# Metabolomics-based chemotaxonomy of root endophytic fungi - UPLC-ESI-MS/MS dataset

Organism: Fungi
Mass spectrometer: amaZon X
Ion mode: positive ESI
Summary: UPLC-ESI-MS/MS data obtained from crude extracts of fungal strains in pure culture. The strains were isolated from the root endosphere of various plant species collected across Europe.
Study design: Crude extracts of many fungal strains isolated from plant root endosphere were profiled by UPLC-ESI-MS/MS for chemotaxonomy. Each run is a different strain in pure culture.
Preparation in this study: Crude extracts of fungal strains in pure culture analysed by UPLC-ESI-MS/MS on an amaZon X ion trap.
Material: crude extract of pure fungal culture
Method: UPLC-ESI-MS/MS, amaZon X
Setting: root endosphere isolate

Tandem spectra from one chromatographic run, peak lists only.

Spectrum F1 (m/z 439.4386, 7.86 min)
# tall [over 30%]
267.167,421.211,285.140,283.156,284.142,403.219
# medium [10 to 30%]
422.189,265.135,423.239,268.150,286.202,293.216,420.243,249.167
# short [up to 10%]
213.112,385.161,253.127,404.206,263.126,375.203,209.165,225.100,291.187,369.159,393.286,241.163,297.130,387.205

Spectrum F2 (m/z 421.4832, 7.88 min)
# tall [over 30%]
267.162,403.245
# medium [10 to 30%]
266.178,265.143,268.148
# short [up to 10%]
249.173,404.265,347.190,375.228,323.188,393.237,405.250,307.088,293.160,319.208,279.178,321.188,402.187,173.097,305.211,335.179,223.171,345.157,385.137,317.238,363.220,386.261,207.091

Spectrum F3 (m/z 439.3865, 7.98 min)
# tall [over 30%]
421.248,285.179,403.196,422.231,284.161
# medium [10 to 30%]
267.151,420.252,405.319,423.214,404.251,281.121,283.129,393.274,291.063
# short [up to 10%]
208.978,286.144,369.146,323.035,363.157,173.031,375.269,311.128,339.175,171.189,392.169,268.182,333.153,185.194

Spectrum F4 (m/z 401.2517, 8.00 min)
# tall [over 30%]
201.074,329.085
# medium [10 to 30%]
311.080,383.131
# short [up to 10%]
129.082,202.099,183.096

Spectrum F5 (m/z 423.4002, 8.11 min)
# tall [over 30%]
405.225,407.205,404.224,325.169,406.225,387.223
# medium [10 to 30%]
265.114,369.158,281.212,395.251,307.201,245.140,277.141,283.160,291.162,403.338,295.026,351.132,267.125,279.114,313.189,163.128,293.157
# short [up to 10%]
349.195,285.149,171.070,377.230,249.141

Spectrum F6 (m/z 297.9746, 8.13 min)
# tall [over 30%]
263.238,245.218,280.223
# medium [10 to 30%]
281.206,279.147,149.146,165.141
# short [up to 10%]
278.211,111.135,161.149,261.224,246.220,147.180,175.139,163.196,137.169,121.164,189.183,151.182,133.164,185.164,264.284,207.115,279.307,123.151,127.140,167.178,139.123

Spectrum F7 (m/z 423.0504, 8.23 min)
# tall [over 30%]
405.230,403.229,369.131,404.265,223.100
# medium [10 to 30%]
277.107,406.267,265.129,351.201,387.243,267.203,395.270,358.223,333.200,335.294,353.209,393.246,307.210,337.159,336.189
# short [up to 10%]
325.129,305.131,363.197,279.252,243.148,281.147,249.117,291.109

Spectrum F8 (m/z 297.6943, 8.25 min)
# tall [over 30%]
279.215
# medium [10 to 30%]
263.224,280.229,245.226,261.211,281.239
# short [up to 10%]
243.226,278.194,135.148,170.117,153.119,262.201,165.132,151.126,161.193,179.138

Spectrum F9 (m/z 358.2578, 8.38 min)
# tall [over 30%]
340.182,330.206
# medium [10 to 30%]
341.240,298.176,206.149,325.217
# short [up to 10%]
339.106,356.312,331.184,253.075,316.207,171.141,215.177,145.075,284.230,286.189,315.258,202.151,187.062,227.959,208.085

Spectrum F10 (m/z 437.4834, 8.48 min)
# tall [over 30%]
419.234,283.138,303.077,420.248,421.224,165.131,403.322
# medium [10 to 30%]
215.131,207.143,281.063,391.249,279.139,309.068,385.156,263.222,241.061,348.947,351.200,418.335,363.143,284.067,402.241,285.168,375.344,395.262,265.174
# short [up to 10%]
297.102,295.101

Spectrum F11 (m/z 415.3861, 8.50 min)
# tall [over 30%]
119.098,295.082
# medium [10 to 30%]
397.173,133.091,277.071
# short [up to 10%]
127.041,279.224,247.031,120.094,396.243,295.994,398.186,378.840,294.682,399.251,260.087,303.080,356.146

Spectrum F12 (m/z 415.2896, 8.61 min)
# tall [over 30%]
119.067,397.206,303.055
# medium [10 to 30%]
295.129,368.249,133.114,352.111,301.108,213.040,151.131,393.234,396.160,270.116,269.092,398.222,369.226,402.991,370.373,227.058
# short [up to 10%]
246.981,276.989,315.199,323.106,379.262,257.941,335.679,356.034,191.178

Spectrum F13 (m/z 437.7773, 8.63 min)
# tall [over 30%]
419.221,421.220,173.142,341.239,420.270
# medium [10 to 30%]
403.152,283.132,198.126,418.146,401.263,323.172,265.139,391.197,303.098,187.090,269.175,393.137,183.121,213.090,281.094,411.280,211.129,394.272,174.145,285.205
# short [up to 10%]
279.090,311.161,367.112

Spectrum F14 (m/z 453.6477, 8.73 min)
# tall [over 30%]
355.234,187.129
# medium [10 to 30%]
437.280,212.096,188.150,226.164,356.173,227.185,435.314,225.146,156.076,283.128,297.290,174.051
# short [up to 10%]
310.209,263.255,436.420,228.045,257.171,279.169,419.253,213.052,296.172,298.285,343.226,197.042,241.119,383.267

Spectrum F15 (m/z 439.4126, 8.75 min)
# tall [over 30%]
421.238,161.140,403.193
# medium [10 to 30%]
422.240,283.135,285.105,404.255,293.164,375.251,385.222,420.169,341.165,265.172,333.156
# short [up to 10%]
393.268,162.121,284.123,279.226,235.201,281.108,423.138,339.158,267.140,268.109,253.148,351.243,251.153,173.203

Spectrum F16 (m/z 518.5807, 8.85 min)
# tall [over 30%]
184.050,500.284
# medium [10 to 30%]
501.291
# short [up to 10%]
185.099

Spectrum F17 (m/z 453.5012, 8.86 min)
# tall [over 30%]
436.234,437.223,392.285,435.276
# medium [10 to 30%]
434.182,175.090,156.132,417.262,355.198,184.098,263.231,419.214,393.263,311.148,174.125,189.204
# short [up to 10%]
298.191,299.253,395.124,187.120,281.083,426.288,391.058,195.077,381.326,278.243,416.243,280.224

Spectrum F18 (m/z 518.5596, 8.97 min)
# tall [over 30%]
500.288,184.082,501.254
# medium [10 to 30%]
502.258
# short [up to 10%]
185.055,499.257

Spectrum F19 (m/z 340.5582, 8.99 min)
# tall [over 30%]
155.127,186.224,200.228
# medium [10 to 30%]
322.170,321.161
# short [up to 10%]
187.148,323.990,185.212,254.928,113.136,280.214,279.117,325.178

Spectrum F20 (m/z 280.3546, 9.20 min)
# tall [over 30%]
263.190,245.192
# medium [10 to 30%]
246.228,264.200,175.164
# short [up to 10%]
135.143,161.152,163.152,165.168,179.187,189.191,121.131,133.125,153.105,147.111,198.204,156.150,221.141

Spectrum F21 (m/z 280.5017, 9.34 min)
# tall [over 30%]
245.195,263.198
# medium [10 to 30%]
246.213,264.211
# short [up to 10%]
175.178,179.165,165.168,189.158,133.170,135.156,149.145,163.157,151.162,147.187,161.142,221.192,137.122,203.173,184.171,181.191,170.180,123.135

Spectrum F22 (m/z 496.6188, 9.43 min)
# tall [over 30%]
478.341,479.310
# medium [10 to 30%]
236.161
# short [up to 10%]
480.281

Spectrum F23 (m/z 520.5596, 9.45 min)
# tall [over 30%]
184.053,502.280
# medium [10 to 30%]
503.382
# short [up to 10%]
184.995,504.119,504.306

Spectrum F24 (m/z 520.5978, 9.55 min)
# tall [over 30%]
502.330
# medium [10 to 30%]
503.262,184.085
# short [up to 10%]
504.307

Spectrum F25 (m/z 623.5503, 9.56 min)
# tall [over 30%]
423.112,605.284,604.257,369.161,569.172,606.257,477.212,551.181,607.269,576.163,478.229,203.025,577.193,423.273,495.229
# medium [10 to 30%]
349.239,520.101,496.192,318.278,591.198,600.691,579.212,370.091,393.197,603.784,578.147,419.270,604.399

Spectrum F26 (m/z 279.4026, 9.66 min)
# tall [over 30%]
208.075,135.096
# medium [10 to 30%]
180.999,209.108,159.137,121.097,173.159,177.108,191.084,163.115,149.079,167.120,145.095,207.112,169.053,131.160,109.100
# short [up to 10%]
119.133,107.063,144.084,137.059,155.084,170.082,219.173,201.162,247.127,195.111,179.116

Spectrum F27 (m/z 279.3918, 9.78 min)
# tall [over 30%]
208.094,209.113,135.167,177.074,149.143
# medium [10 to 30%]
207.086,191.116,247.143,263.141,245.236,107.145,109.131,173.086,169.034,159.105,165.131,181.157,163.070,167.058,145.105,131.146
# short [up to 10%]
161.083,219.184,105.095,137.148,168.092,205.164,147.178

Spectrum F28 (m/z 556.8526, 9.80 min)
# tall [over 30%]
279.216,538.253,555.219,539.289
# medium [10 to 30%]
537.270,540.185,512.103,493.194,495.248,499.090,520.280,522.349,515.139,492.024,510.976
# short [up to 10%]
548.191,280.187,510.020,319.251,313.267,519.158,514.139,525.468,527.264,420.272,494.235,497.132,257.163

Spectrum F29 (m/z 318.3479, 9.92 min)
# tall [over 30%]
301.195,299.234,283.034
# medium [10 to 30%]
273.067,300.959,207.084,274.147,134.942,272.021,171.115,267.084,221.116,268.309,253.209,261.053,219.085,189.115
# short [up to 10%]
220.147,181.083,215.146,225.053,282.114,218.209,270.864,149.021,230.021,271.215,144.958

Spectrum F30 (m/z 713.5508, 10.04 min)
# tall [over 30%]
693.318,695.350,694.336,696.218,697.317,438.351,696.416,375.121
# medium [10 to 30%]
601.220,552.143,605.241,650.169,651.127,676.291,693.572,671.397,655.240,677.249,480.260,658.325,665.280,420.345,296.115,651.359,443.162,507.254,675.198,569.288

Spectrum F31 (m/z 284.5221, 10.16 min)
# tall [over 30%]
229.172,272.897,227.209
# medium [10 to 30%]
154.959,265.106,259.803,267.146,248.178,263.896,185.834,249.897,182.989,147.083,262.841,189.115
# short [up to 10%]
261.958,213.126,201.802,266.239,256.145

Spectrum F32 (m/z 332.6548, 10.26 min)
# tall [over 30%]
240.270
# medium [10 to 30%]
241.246,271.165
# short [up to 10%]
313.208,253.125

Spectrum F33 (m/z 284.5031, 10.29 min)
# tall [over 30%]
255.178,227.115,226.147,266.058,248.216,209.866,265.045,258.876,225.213,261.802,238.022,155.014,223.022
# medium [10 to 30%]
249.231,210.866,239.116,212.990,157.990,246.084,191.038,257.233,174.021,230.928

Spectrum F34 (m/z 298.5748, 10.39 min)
# tall [over 30%]
217.132,281.293,263.286,170.147,280.209
# medium [10 to 30%]
153.177,239.241,261.183,280.775,269.085,280.898,253.272
# short [up to 10%]
180.178,191.115,270.173,248.208,279.771,279.205,164.955

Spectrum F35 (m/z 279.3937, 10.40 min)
# tall [over 30%]
208.101,181.119,209.054
# medium [10 to 30%]
149.093,204.947,177.088,159.146
# short [up to 10%]
207.136,167.057,131.072,137.124,191.129,173.105,139.043,147.114,169.047,182.152,210.138,163.123,111.142,264.151,148.096,145.138,245.204,135.112,153.192,263.235,195.180

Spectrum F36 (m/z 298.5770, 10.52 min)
# tall [over 30%]
279.218,280.215
# medium [10 to 30%]
263.226,281.991,244.163,184.053,262.267,194.241,261.091
# short [up to 10%]
186.022,253.203,163.132,245.154,200.177,162.147,250.997,161.210,252.084,156.118,264.146,247.178,195.209,122.839,171.115,183.178,175.083,182.209,153.052

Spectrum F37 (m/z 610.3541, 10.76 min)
# tall [over 30%]
498.361
# medium [10 to 30%]
499.390,480.369,497.348
# short [up to 10%]
593.235,592.270,591.246,481.371,496.324,500.255

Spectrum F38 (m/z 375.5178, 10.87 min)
# tall [over 30%]
159.120,291.170,157.056,249.163,251.165
# medium [10 to 30%]
197.124,305.181,263.198,223.100,265.184,211.192,209.128,277.156,235.085,199.177,185.115,359.261,225.174,142.115,171.058,278.213,155.060
# short [up to 10%]
196.094,250.119,145.115,177.198,248.170,195.047

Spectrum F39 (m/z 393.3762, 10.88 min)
# tall [over 30%]
375.267,323.198,309.196,267.215,177.163,374.292,305.170,291.158
# medium [10 to 30%]
324.208,322.197,249.159,310.212,227.152,211.132,229.155,295.157,263.161,376.243,277.206,209.076,225.187
# short [up to 10%]
306.215,250.255,335.183,242.259,293.157,265.153,346.071

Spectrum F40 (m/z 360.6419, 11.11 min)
# tall [over 30%]
268.297
# medium [10 to 30%]
269.296
# short [up to 10%]
341.277,342.372,236.089

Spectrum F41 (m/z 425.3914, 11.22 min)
# tall [over 30%]
365.184,407.269
# medium [10 to 30%]
337.167,366.182,389.228,408.287,406.258,281.168
# short [up to 10%]
411.266,319.142,405.200,309.196,379.237,355.190,362.107,390.270,282.083,338.163,265.288,323.161,360.030,369.083,397.246,329.145,297.185,299.149,327.170,367.290

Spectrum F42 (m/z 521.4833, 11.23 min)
# tall [over 30%]
503.234
# medium [10 to 30%]
504.245,377.236
# short [up to 10%]
505.270,185.043,337.227,343.274

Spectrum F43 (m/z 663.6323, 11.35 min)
# tall [over 30%]
543.347,544.355
# medium [10 to 30%]
481.224
# short [up to 10%]
645.311,583.340,551.240,646.381,545.310,482.189,644.259,645.027,589.294,607.227,591.616,552.204

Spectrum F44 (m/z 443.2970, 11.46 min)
# tall [over 30%]
425.274,423.279,407.231,424.277,261.100,426.286
# medium [10 to 30%]
395.225,301.155,397.237,408.242,379.309,283.178,270.265,380.219
# short [up to 10%]
427.258,327.229,425.768,413.341,317.119,337.134,409.357,315.145,372.241,299.181,353.094,355.238,371.159,262.064

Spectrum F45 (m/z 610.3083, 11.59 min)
# tall [over 30%]
332.107
# medium [10 to 30%]
333.112,330.111
# short [up to 10%]
331.114

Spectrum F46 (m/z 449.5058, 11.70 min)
# tall [over 30%]
431.245,432.261
# medium [10 to 30%]
433.264,332.155
# short [up to 10%]
430.278,385.165,340.325,337.140,339.084,407.249,256.071,350.100,318.258,389.122,309.118,411.211,406.163,338.078,425.998,390.298,355.304,330.102,421.197,416.123,365.175,349.048,347.042,410.181

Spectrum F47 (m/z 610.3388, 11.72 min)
# tall [over 30%]
593.233,332.145,575.210,591.293
# medium [10 to 30%]
594.247,497.214,498.291,576.267,592.188,592.376,500.380,333.118,499.178,573.320,608.617,547.195
# short [up to 10%]
568.166,583.010,330.168,484.208,301.045,563.163,449.238,586.057,493.393,566.077,482.342,590.438

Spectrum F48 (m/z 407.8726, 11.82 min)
# tall [over 30%]
391.286,389.261,379.245,265.129,267.212,337.192
# medium [10 to 30%]
390.238,321.150,177.176,351.191,363.179,173.130,336.239,380.282,392.258,201.103,283.169,249.160,339.233,295.166,381.290,213.136,364.211,284.111,185.153,171.132,305.124,323.182

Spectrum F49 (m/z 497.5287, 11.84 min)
# tall [over 30%]
479.273,480.235
# medium [10 to 30%]
353.266
# short [up to 10%]
481.295,265.270,184.997,478.419,339.268,313.277,450.171,209.076,475.724,314.243,371.239,383.160,283.141,409.394,457.318,165.070

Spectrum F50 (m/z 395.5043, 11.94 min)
# tall [over 30%]
311.223,377.305,269.211,251.200
# medium [10 to 30%]
293.189,312.211,378.298,307.216,271.202,325.212
# short [up to 10%]
297.138,294.233,241.187,335.249,253.205,270.244,185.135,283.197,215.183,267.160,308.221,227.184,237.130,199.160,279.225,337.212,326.216,265.178

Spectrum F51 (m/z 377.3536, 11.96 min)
# tall [over 30%]
171.123,159.144,157.112,251.160,253.166,197.110
# medium [10 to 30%]
293.186,249.162,185.119,142.093,211.098,172.118,252.123,183.122,250.145,209.092,223.120,199.137
# short [up to 10%]
198.158,160.167,155.099,195.138,129.147,254.203,307.259,131.153,225.193,158.106
